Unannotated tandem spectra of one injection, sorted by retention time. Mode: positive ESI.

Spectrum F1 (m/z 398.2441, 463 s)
peaks <- data.frame(mz_array = c(85.0302, 175.0163, 184.0712, 311.2929, 329.2010, 331.2184, 337.2020, 339.2161, 398.2432),
  intensity_array = c(8.4, 8.4, 11.4, 100.0, 11.4, 8.4, 10.1, 8.3, 55.1))

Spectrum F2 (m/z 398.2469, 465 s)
peaks <- data.frame(mz_array = c(124.9973, 172.9505, 184.0694, 311.2949, 312.2937, 337.2090, 339.2241, 398.2459),
  intensity_array = c(10.2, 11.2, 10.3, 100.0, 10.7, 19.6, 22.2, 71.9))

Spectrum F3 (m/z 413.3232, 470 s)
peaks <- data.frame(mz_array = c(184.0725, 311.2944, 312.2965, 313.3026, 337.2057, 367.1936, 413.3233),
  intensity_array = c(3.3, 100.0, 19.7, 3.2, 8.5, 10.8, 88.3))

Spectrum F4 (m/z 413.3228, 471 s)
peaks <- data.frame(mz_array = c(311.2931, 312.2966, 313.2957, 331.2132, 337.2045, 367.1929, 368.1946, 411.3104, 413.3238),
  intensity_array = c(100.0, 21.2, 4.3, 4.4, 5.8, 11.0, 3.1, 4.8, 97.4))

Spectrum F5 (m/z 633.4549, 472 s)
peaks <- data.frame(mz_array = c(158.9680, 184.0700, 304.2610, 311.2941, 353.2700, 368.3511, 373.2116, 510.2827, 633.4553),
  intensity_array = c(0.7, 1.1, 1.0, 2.9, 1.2, 1.3, 0.8, 1.2, 100.0))

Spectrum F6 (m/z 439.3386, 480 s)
peaks <- data.frame(mz_array = c(128.0706, 311.2977, 337.2043, 339.2206, 437.1976, 437.2565, 439.3394),
  intensity_array = c(8.4, 15.8, 33.4, 7.3, 26.1, 8.4, 100.0))

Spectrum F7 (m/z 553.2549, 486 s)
peaks <- data.frame(mz_array = c(337.2012, 339.2162, 419.1862, 506.3561, 551.3595, 553.2542),
  intensity_array = c(11.7, 3.9, 9.6, 6.8, 2.9, 100.0))

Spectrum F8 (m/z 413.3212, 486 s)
peaks <- data.frame(mz_array = c(104.0541, 124.9995, 133.0303, 150.0571, 184.0726, 311.2930, 312.2960, 337.2053, 413.3231),
  intensity_array = c(7.5, 4.3, 7.9, 11.5, 6.9, 23.6, 5.9, 14.1, 100.0))

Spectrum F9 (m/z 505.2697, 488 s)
peaks <- data.frame(mz_array = c(184.0709, 419.1681, 420.1640, 502.3791, 503.3032, 503.3758, 505.2728),
  intensity_array = c(4.5, 8.7, 7.2, 11.8, 6.1, 5.0, 100.0))

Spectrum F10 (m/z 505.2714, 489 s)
peaks <- data.frame(mz_array = c(420.1708, 502.3799, 503.3098, 505.2711),
  intensity_array = c(6.5, 6.7, 3.9, 100.0))

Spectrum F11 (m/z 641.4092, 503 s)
peaks <- data.frame(mz_array = c(255.2308, 283.2657, 284.2672, 301.2123, 311.2945, 505.2708, 639.3950, 641.4066),
  intensity_array = c(2.2, 7.2, 1.7, 2.5, 3.1, 2.0, 21.7, 100.0))

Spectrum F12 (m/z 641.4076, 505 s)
peaks <- data.frame(mz_array = c(157.0988, 255.2298, 283.2611, 284.2650, 311.2936, 327.2247, 355.2623, 505.2779, 638.3983, 639.3889, 641.4070),
  intensity_array = c(1.4, 3.4, 6.7, 1.6, 3.4, 2.0, 3.1, 1.7, 1.6, 19.9, 100.0))

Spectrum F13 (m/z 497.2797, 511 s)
peaks <- data.frame(mz_array = c(90.9756, 158.9631, 441.2172, 442.2173, 494.5676, 495.5673, 497.2786),
  intensity_array = c(5.4, 7.8, 5.3, 4.2, 100.0, 48.1, 41.9))

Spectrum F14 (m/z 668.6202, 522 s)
peaks <- data.frame(mz_array = c(283.2632, 284.2651, 311.2928, 312.2979, 665.4261, 668.6187),
  intensity_array = c(100.0, 19.6, 84.0, 22.9, 6.5, 49.7))

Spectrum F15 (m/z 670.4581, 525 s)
peaks <- data.frame(mz_array = c(283.2626, 284.2656, 311.2938, 312.2974, 668.6185, 670.4586),
  intensity_array = c(100.0, 17.0, 99.8, 24.1, 52.4, 99.5))

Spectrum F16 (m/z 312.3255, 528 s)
peaks <- data.frame(mz_array = c(88.0770, 312.3253),
  intensity_array = c(23.7, 100.0))

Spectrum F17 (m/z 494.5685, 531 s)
peaks <- data.frame(mz_array = c(90.9768, 158.9608, 184.0710, 427.3203, 428.3206, 494.5655),
  intensity_array = c(4.6, 3.1, 4.3, 10.9, 3.5, 100.0))

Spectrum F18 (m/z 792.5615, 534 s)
peaks <- data.frame(mz_array = c(146.9820, 184.0725, 185.0746, 267.2661, 341.3044, 604.5400, 605.5501, 606.5540, 607.5551, 651.5369, 652.5402, 655.5680, 731.4972, 790.5692),
  intensity_array = c(10.7, 100.0, 5.9, 4.2, 3.5, 10.0, 49.2, 20.1, 4.2, 17.7, 11.2, 5.9, 3.9, 3.5))

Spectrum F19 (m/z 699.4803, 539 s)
peaks <- data.frame(mz_array = c(121.1014, 184.0728, 266.2852, 279.2694, 306.2800, 311.3023, 313.2769, 337.2736, 338.2776, 339.2882, 364.2594, 559.5103, 560.5118, 699.4797),
  intensity_array = c(4.3, 36.3, 5.6, 15.1, 4.9, 3.8, 4.8, 100.0, 20.6, 10.1, 13.1, 8.4, 4.8, 83.3))

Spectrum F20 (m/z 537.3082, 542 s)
peaks <- data.frame(mz_array = c(264.2665, 534.3132, 535.3281, 535.4646, 537.3107),
  intensity_array = c(2.7, 7.7, 3.8, 3.0, 100.0))

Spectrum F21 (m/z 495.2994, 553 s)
peaks <- data.frame(mz_array = c(158.9637, 495.3000),
  intensity_array = c(0.7, 100.0))

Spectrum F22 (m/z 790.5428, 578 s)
peaks <- data.frame(mz_array = c(146.9816, 164.0084, 184.0725, 185.0765, 603.5361, 605.5497, 606.5551, 649.5179, 729.4831, 747.4898, 787.0441, 787.5430, 788.5527, 790.5375),
  intensity_array = c(22.5, 18.8, 100.0, 13.9, 12.8, 30.3, 15.3, 29.8, 14.1, 12.1, 21.8, 12.5, 13.2, 21.7))

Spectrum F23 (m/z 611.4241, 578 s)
peaks <- data.frame(mz_array = c(184.0715, 282.2743, 327.3373, 608.7510, 609.4689, 611.4247),
  intensity_array = c(3.3, 2.2, 2.2, 2.1, 1.9, 100.0))

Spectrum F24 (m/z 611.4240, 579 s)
peaks <- data.frame(mz_array = c(282.2789, 283.2652, 299.3003, 310.3110, 327.3367, 608.4703, 609.3947, 611.4253),
  intensity_array = c(2.8, 3.4, 2.3, 2.9, 1.8, 1.7, 2.8, 100.0))

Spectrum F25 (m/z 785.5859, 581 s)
peaks <- data.frame(mz_array = c(146.9814, 184.0730, 185.0757, 577.5188, 599.5001, 600.5065, 723.4906, 724.4941, 782.5649, 783.5706),
  intensity_array = c(20.6, 100.0, 5.5, 6.7, 9.9, 3.7, 10.2, 4.2, 19.9, 9.5))

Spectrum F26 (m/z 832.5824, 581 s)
peaks <- data.frame(mz_array = c(146.9807, 184.0729, 647.4995, 649.5166, 650.5201, 650.5870, 651.5322, 771.4949, 773.5114, 774.5115, 774.5786, 775.5768, 830.5688, 832.5796),
  intensity_array = c(100.0, 89.5, 58.3, 86.0, 30.8, 42.4, 50.8, 47.2, 63.5, 24.2, 59.9, 31.5, 51.7, 90.0))

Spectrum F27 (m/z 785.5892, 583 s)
peaks <- data.frame(mz_array = c(146.9814, 184.0728, 185.0757, 577.5196, 599.4992, 600.5084, 723.4928, 724.4935, 782.5645, 783.5687, 785.5870),
  intensity_array = c(18.3, 100.0, 5.0, 5.5, 8.0, 3.9, 10.2, 4.1, 16.3, 8.2, 3.4))

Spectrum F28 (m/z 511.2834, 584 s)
peaks <- data.frame(mz_array = c(142.9389, 160.9497, 508.5806, 509.5853),
  intensity_array = c(86.0, 8.7, 100.0, 49.4))

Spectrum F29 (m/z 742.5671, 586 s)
peaks <- data.frame(mz_array = c(86.1000, 120.9663, 146.9814, 164.0081, 184.0722, 185.0747, 537.5276, 577.5168, 603.5339, 683.4966, 684.5003, 697.4815, 740.5130, 742.5729),
  intensity_array = c(3.5, 3.4, 10.5, 9.3, 100.0, 3.5, 7.2, 3.2, 3.5, 21.6, 9.8, 4.5, 6.1, 19.7))

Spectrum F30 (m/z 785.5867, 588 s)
peaks <- data.frame(mz_array = c(146.9814, 184.0727, 185.0751, 577.5163, 599.4999, 600.5053, 723.4913, 724.4976, 782.5649, 783.5711),
  intensity_array = c(14.5, 100.0, 5.0, 5.0, 9.6, 3.4, 8.1, 3.2, 13.2, 7.9))

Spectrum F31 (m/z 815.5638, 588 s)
peaks <- data.frame(mz_array = c(146.9812, 184.0724, 185.0770, 207.9966, 627.5376, 629.5510, 755.5050, 759.5273, 812.5265, 815.5624),
  intensity_array = c(6.2, 100.0, 7.0, 15.9, 3.4, 5.0, 4.8, 3.6, 8.0, 38.7))

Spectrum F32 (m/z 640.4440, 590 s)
peaks <- data.frame(mz_array = c(164.9187, 255.2296, 283.2640, 284.2646, 311.2965, 638.6095, 638.7621, 640.4464),
  intensity_array = c(2.9, 3.9, 16.2, 5.8, 8.0, 3.3, 2.7, 100.0))

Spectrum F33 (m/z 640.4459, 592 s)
peaks <- data.frame(mz_array = c(164.9220, 255.2283, 283.2634, 284.2641, 311.2961, 638.5936, 638.7480, 640.4470),
  intensity_array = c(3.0, 1.6, 8.7, 1.4, 2.2, 1.3, 2.1, 100.0))

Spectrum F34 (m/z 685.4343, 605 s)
peaks <- data.frame(mz_array = c(216.9226, 226.9467, 311.2944, 682.4922, 682.7911, 683.1260, 683.3749, 683.4609, 683.8033, 685.4360),
  intensity_array = c(6.7, 3.9, 7.0, 5.7, 24.2, 20.7, 4.0, 25.4, 8.1, 100.0))

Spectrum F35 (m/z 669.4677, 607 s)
peaks <- data.frame(mz_array = c(226.9502, 283.2621, 284.2677, 285.2668, 311.2939, 312.2974, 669.4676),
  intensity_array = c(4.1, 94.0, 14.2, 3.7, 88.6, 19.8, 100.0))

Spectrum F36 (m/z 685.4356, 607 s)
peaks <- data.frame(mz_array = c(158.9627, 226.9477, 311.2942, 682.6268, 682.7916, 683.1287, 683.4654, 683.5510, 683.7950, 685.4348),
  intensity_array = c(5.9, 5.5, 8.7, 7.2, 38.9, 48.0, 24.3, 7.7, 21.7, 100.0))

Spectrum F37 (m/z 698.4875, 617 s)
peaks <- data.frame(mz_array = c(158.9630, 173.1546, 226.9502, 311.2927, 698.4886),
  intensity_array = c(3.3, 3.0, 16.2, 3.5, 100.0))

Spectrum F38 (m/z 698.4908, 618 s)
peaks <- data.frame(mz_array = c(129.9867, 148.9951, 158.9610, 226.9495, 311.2929, 698.4897),
  intensity_array = c(1.6, 1.8, 2.9, 9.2, 2.1, 100.0))

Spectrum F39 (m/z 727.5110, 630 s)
peaks <- data.frame(mz_array = c(184.0737, 685.4428, 727.5109),
  intensity_array = c(7.2, 6.9, 100.0))

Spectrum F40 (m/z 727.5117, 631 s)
peaks <- data.frame(mz_array = c(148.9983, 226.9511, 685.4268, 724.4966, 724.5703, 727.5085),
  intensity_array = c(2.6, 3.4, 4.0, 3.2, 2.3, 100.0))

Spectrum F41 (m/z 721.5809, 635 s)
peaks <- data.frame(mz_array = c(158.9651, 184.0705, 216.9210, 226.9490, 243.9410, 265.9646, 397.2289, 397.2745, 398.2736, 719.4467, 721.5776),
  intensity_array = c(12.1, 13.9, 18.3, 22.4, 12.1, 8.8, 7.1, 100.0, 21.1, 7.4, 94.3))

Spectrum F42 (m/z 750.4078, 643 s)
peaks <- data.frame(mz_array = c(184.0727, 226.9508, 709.3811, 710.3858, 711.3806, 712.3835, 713.3857),
  intensity_array = c(5.2, 4.6, 100.0, 50.0, 57.0, 18.9, 4.4))

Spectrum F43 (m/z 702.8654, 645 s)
peaks <- data.frame(mz_array = c(90.9776, 158.9622, 226.9518, 227.9532, 265.9606, 362.9250),
  intensity_array = c(7.6, 22.2, 100.0, 3.7, 13.8, 14.3))

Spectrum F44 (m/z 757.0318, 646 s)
peaks <- data.frame(mz_array = c(158.9641, 184.0724, 216.9253, 226.9504, 352.8943, 362.9329, 420.8857, 711.3903, 712.3849, 713.3878, 714.3900, 755.5136, 757.0343),
  intensity_array = c(9.0, 56.7, 7.0, 32.4, 7.6, 4.4, 4.7, 4.4, 87.6, 25.5, 6.4, 9.5, 100.0))

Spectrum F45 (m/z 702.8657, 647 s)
peaks <- data.frame(mz_array = c(90.9776, 129.9879, 158.9639, 216.9237, 226.9506, 227.9536, 265.9598, 294.9397, 362.9266, 430.9142, 565.4554),
  intensity_array = c(9.1, 6.7, 19.1, 3.8, 100.0, 3.8, 6.4, 3.1, 11.7, 4.8, 9.0))

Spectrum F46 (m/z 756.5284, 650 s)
peaks <- data.frame(mz_array = c(184.0724, 216.9200, 218.9233, 226.9490, 352.8916, 711.3851, 712.3831, 713.3894, 714.3842, 753.3884, 756.5340),
  intensity_array = c(31.3, 3.7, 3.6, 12.3, 3.1, 18.4, 100.0, 24.0, 5.5, 3.2, 79.5))

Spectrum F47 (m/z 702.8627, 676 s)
peaks <- data.frame(mz_array = c(90.9781, 158.9638, 226.9511, 265.9599, 294.9386, 339.2888, 362.9252, 430.9171),
  intensity_array = c(4.6, 22.2, 100.0, 9.3, 5.8, 4.4, 10.4, 4.6))

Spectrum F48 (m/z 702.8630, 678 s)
peaks <- data.frame(mz_array = c(90.9789, 129.9870, 158.9642, 226.9503, 265.9607, 294.9395, 339.2905, 362.9248, 430.9033, 631.4156),
  intensity_array = c(5.5, 5.4, 26.8, 100.0, 5.0, 5.4, 4.4, 12.2, 3.6, 3.8))

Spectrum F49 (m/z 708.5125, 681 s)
peaks <- data.frame(mz_array = c(226.9520, 265.9651, 439.2025, 495.2637, 496.2659, 551.3290, 552.3317, 553.3342, 607.3918, 608.3950, 609.4160, 663.4535, 664.4519, 665.4572),
  intensity_array = c(26.9, 19.0, 20.5, 51.1, 16.5, 79.9, 32.9, 8.5, 100.0, 23.9, 5.9, 97.2, 35.7, 7.7))

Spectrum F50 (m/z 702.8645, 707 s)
peaks <- data.frame(mz_array = c(90.9774, 158.9636, 226.9507, 227.9550, 265.9596, 294.9382, 339.2886, 362.9250, 430.9105),
  intensity_array = c(7.2, 21.8, 100.0, 3.3, 6.5, 7.3, 3.4, 13.2, 5.2))

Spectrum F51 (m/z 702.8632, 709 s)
peaks <- data.frame(mz_array = c(90.9782, 129.9874, 158.9643, 226.9509, 227.9549, 265.9611, 294.9407, 362.9266, 430.9144),
  intensity_array = c(7.3, 4.0, 18.4, 100.0, 3.8, 5.9, 6.4, 14.4, 4.5))

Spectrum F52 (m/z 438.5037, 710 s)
peaks <- data.frame(mz_array = c(129.9871, 438.5042),
  intensity_array = c(10.6, 100.0))

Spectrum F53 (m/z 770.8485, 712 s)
peaks <- data.frame(mz_array = c(90.9789, 129.9863, 158.9642, 226.9501, 227.9535, 265.9611, 294.9369, 362.9254, 430.9125),
  intensity_array = c(5.7, 3.6, 17.1, 100.0, 7.9, 8.1, 8.0, 18.3, 9.3))

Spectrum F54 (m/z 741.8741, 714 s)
peaks <- data.frame(mz_array = c(90.9790, 129.9868, 158.9650, 197.9732, 226.9505, 227.9542, 265.9619, 266.9638, 267.9659, 333.9518, 362.9267, 401.9397, 469.9235),
  intensity_array = c(7.5, 17.5, 15.1, 17.4, 85.9, 8.8, 100.0, 5.5, 6.3, 5.5, 11.6, 14.1, 5.9))

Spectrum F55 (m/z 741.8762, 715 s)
peaks <- data.frame(mz_array = c(129.9868, 158.9659, 184.0723, 197.9738, 226.9501, 265.9612, 266.9630, 294.9410, 362.9301, 401.9370, 430.9119, 469.9204, 603.5392),
  intensity_array = c(29.9, 16.0, 12.7, 12.5, 71.2, 100.0, 8.6, 5.0, 11.5, 21.6, 5.7, 5.8, 7.9))

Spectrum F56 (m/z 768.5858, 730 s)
peaks <- data.frame(mz_array = c(146.9820, 158.9627, 164.0085, 184.0729, 226.9508, 362.9240, 563.5411, 564.5477, 585.5158, 625.5193, 709.5131, 710.5159, 727.4667, 768.5874),
  intensity_array = c(45.4, 10.1, 11.6, 100.0, 45.6, 15.2, 29.1, 13.4, 13.6, 16.1, 75.7, 32.3, 9.5, 64.9))

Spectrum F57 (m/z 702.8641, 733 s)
peaks <- data.frame(mz_array = c(90.9783, 158.9627, 184.0748, 226.9506, 227.9537, 294.9393, 339.2867, 362.9276, 430.9120),
  intensity_array = c(8.0, 20.3, 4.0, 100.0, 4.5, 4.0, 3.5, 12.1, 6.3))

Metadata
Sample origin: Mus musculus
Mass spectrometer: impact
Study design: Untargeted metabolomics of mouse reproductive tract tissue after vaginal colonization with GBS, Candida or Trichomonas. Tissues sampled are vagina, cervix and uterus at different days post colonization.
Preparation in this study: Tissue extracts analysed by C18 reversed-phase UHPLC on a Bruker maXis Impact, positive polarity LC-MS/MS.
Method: C18 RP-UHPLC positive maXis Impact
Material: cervix
